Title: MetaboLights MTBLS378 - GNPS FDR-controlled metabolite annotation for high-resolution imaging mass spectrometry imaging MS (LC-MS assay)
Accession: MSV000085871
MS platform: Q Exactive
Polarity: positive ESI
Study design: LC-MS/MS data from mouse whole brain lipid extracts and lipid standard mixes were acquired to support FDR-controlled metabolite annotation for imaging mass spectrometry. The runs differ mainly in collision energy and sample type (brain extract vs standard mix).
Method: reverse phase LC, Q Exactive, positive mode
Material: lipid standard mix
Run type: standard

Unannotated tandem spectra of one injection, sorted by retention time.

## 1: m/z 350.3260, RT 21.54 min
55.9961 -- 5
70.9964 -- 100
141.0862 -- 6
151.0971 -- 12
169.9452 -- 6
203.8173 -- 6

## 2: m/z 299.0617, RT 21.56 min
71.0120 -- 65
131.0178 -- 4
151.8816 -- 5
281.0523 -- 11
299.0614 -- 100

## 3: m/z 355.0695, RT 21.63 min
91.0581 -- 22
184.0029 -- 5
275.0931 -- 6
282.2055 -- 5
285.0103 -- 30
323.1859 -- 6
355.0703 -- 100

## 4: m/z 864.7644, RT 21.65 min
184.0737 -- 58
279.2327 -- 12
551.5040 -- 37
563.4635 -- 17
591.4988 -- 100
723.8398 -- 6
768.4615 -- 12

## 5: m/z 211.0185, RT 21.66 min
72.0019 -- 35
140.9775 -- 6
173.0033 -- 67
188.1815 -- 6
202.8463 -- 6
211.0188 -- 100

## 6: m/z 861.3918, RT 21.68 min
117.8878 -- 5
184.0735 -- 76
247.2842 -- 6
251.0205 -- 6
538.0437 -- 6
723.8659 -- 7
745.4799 -- 43
767.4583 -- 100
825.4156 -- 34

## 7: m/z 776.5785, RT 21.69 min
58.0660 -- 19
76.0765 -- 100
184.0736 -- 41
355.0685 -- 8
603.5286 -- 8

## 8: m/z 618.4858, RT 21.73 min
71.9728 -- 19
88.0763 -- 8
184.0739 -- 15
264.2688 -- 100
502.4959 -- 29
520.5068 -- 33
572.3068 -- 6
600.4802 -- 38

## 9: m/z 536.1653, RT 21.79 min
149.0452 -- 5
167.0557 -- 12
239.0953 -- 5
281.0508 -- 15
299.0619 -- 100
344.9781 -- 5
359.0270 -- 10
415.0364 -- 33
503.1076 -- 25

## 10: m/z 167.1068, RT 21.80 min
65.9011 -- 6
82.9899 -- 100
149.0237 -- 7
167.1068 -- 7

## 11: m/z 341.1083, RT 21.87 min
66.9338 -- 13
71.0813 -- 91
71.0858 -- 100
91.0580 -- 35
213.7765 -- 15
221.0670 -- 14
272.9647 -- 17

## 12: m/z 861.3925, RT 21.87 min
137.1695 -- 4
151.9377 -- 5
157.9002 -- 4
184.0741 -- 52
242.8637 -- 5
260.2383 -- 5
265.9114 -- 4
274.8719 -- 5
299.0609 -- 5
315.2598 -- 5
319.3981 -- 5
651.9861 -- 6
745.4739 -- 49
749.0783 -- 5
767.4567 -- 100
825.4120 -- 39

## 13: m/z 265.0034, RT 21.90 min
96.9064 -- 3
241.9880 -- 9
256.0027 -- 80
265.0033 -- 100

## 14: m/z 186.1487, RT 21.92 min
60.0453 -- 37
70.9718 -- 100
82.8851 -- 7

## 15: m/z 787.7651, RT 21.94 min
60.9792 -- 4
72.9156 -- 9
131.1347 -- 5
184.0726 -- 36
216.0887 -- 5
292.9068 -- 6
435.1985 -- 5
486.4657 -- 100
546.1364 -- 5
576.9688 -- 5
591.5386 -- 5
742.7070 -- 48

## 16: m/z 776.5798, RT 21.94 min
58.0660 -- 28
76.0764 -- 100
184.0735 -- 34
264.2700 -- 9
355.0711 -- 9
603.5347 -- 9
723.9067 -- 4

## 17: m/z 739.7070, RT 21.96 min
76.0766 -- 15
113.9907 -- 3
136.9407 -- 17
184.0737 -- 22
603.5374 -- 4
721.6929 -- 20
723.8788 -- 6
739.7078 -- 100

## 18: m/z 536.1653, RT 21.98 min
149.0448 -- 10
167.0556 -- 12
223.0641 -- 5
239.0962 -- 7
281.0514 -- 17
297.0824 -- 4
299.0620 -- 100
359.0284 -- 13
415.0376 -- 37
503.1071 -- 25
519.1406 -- 8

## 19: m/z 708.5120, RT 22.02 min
184.0736 -- 17
551.3265 -- 20
607.3914 -- 78
663.4537 -- 100

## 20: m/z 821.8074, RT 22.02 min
71.1024 -- 17
184.0734 -- 41
264.2687 -- 100
502.4986 -- 71
758.7397 -- 80

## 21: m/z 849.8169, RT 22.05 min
95.0556 -- 5
149.1181 -- 6
184.0731 -- 40
201.2039 -- 5
223.8090 -- 5
239.0969 -- 5
294.3188 -- 6
308.3317 -- 79
355.0702 -- 21
357.2226 -- 6
371.0990 -- 7
429.0945 -- 7
447.3142 -- 6
569.5760 -- 35
570.5621 -- 12
587.5883 -- 59
723.8937 -- 8
832.6409 -- 8
849.8177 -- 100

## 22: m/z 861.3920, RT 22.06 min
129.1627 -- 5
170.0523 -- 6
184.0735 -- 64
185.0774 -- 6
195.9485 -- 6
251.9493 -- 5
296.3123 -- 5
523.7988 -- 6
723.8397 -- 12
745.4722 -- 66
767.4579 -- 100
825.4189 -- 50

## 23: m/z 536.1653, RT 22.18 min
72.0433 -- 5
149.0454 -- 8
167.0556 -- 11
223.0638 -- 5
239.0951 -- 5
281.0511 -- 14
299.0620 -- 100
359.0290 -- 9
415.0371 -- 31
503.1085 -- 25

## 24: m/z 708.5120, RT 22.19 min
184.0736 -- 19
551.3282 -- 24
607.3913 -- 84
663.4542 -- 100

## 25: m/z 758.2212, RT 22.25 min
58.0661 -- 50
71.0810 -- 31
71.0852 -- 16
109.1214 -- 5
167.0554 -- 7
184.0732 -- 37
199.9558 -- 4
218.9571 -- 5
221.0861 -- 5
225.0426 -- 7
239.0959 -- 25
266.8975 -- 5
281.0524 -- 24
299.0620 -- 100
355.0689 -- 44
359.0290 -- 37
415.0366 -- 37
429.0895 -- 53
488.8659 -- 5
503.1090 -- 46
664.0239 -- 6
723.9250 -- 7

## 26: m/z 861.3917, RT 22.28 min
70.9700 -- 26
70.9743 -- 38
184.0730 -- 52
241.2771 -- 4
245.0012 -- 5
534.6960 -- 6
588.3509 -- 5
740.3840 -- 7
745.4794 -- 48
767.4563 -- 100
825.4092 -- 28

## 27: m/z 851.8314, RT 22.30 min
70.9541 -- 7
70.9582 -- 40
184.0748 -- 12
249.0678 -- 4
294.3162 -- 7
308.3313 -- 85
322.3115 -- 6
326.2268 -- 3
569.5790 -- 26
571.5914 -- 19
572.5778 -- 4
587.5869 -- 39
589.6030 -- 43
655.5468 -- 4
849.0853 -- 4
851.8329 -- 100

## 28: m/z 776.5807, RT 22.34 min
58.0661 -- 18
76.0765 -- 100
184.0738 -- 27
355.0706 -- 8

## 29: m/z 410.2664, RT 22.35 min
155.0104 -- 100
239.2361 -- 35
392.3830 -- 6
393.2382 -- 48

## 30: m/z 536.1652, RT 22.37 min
149.0450 -- 6
167.0556 -- 12
223.0637 -- 5
239.0949 -- 8
281.0512 -- 13
299.0620 -- 100
359.0283 -- 12
415.0368 -- 30
503.1086 -- 26
519.1406 -- 6
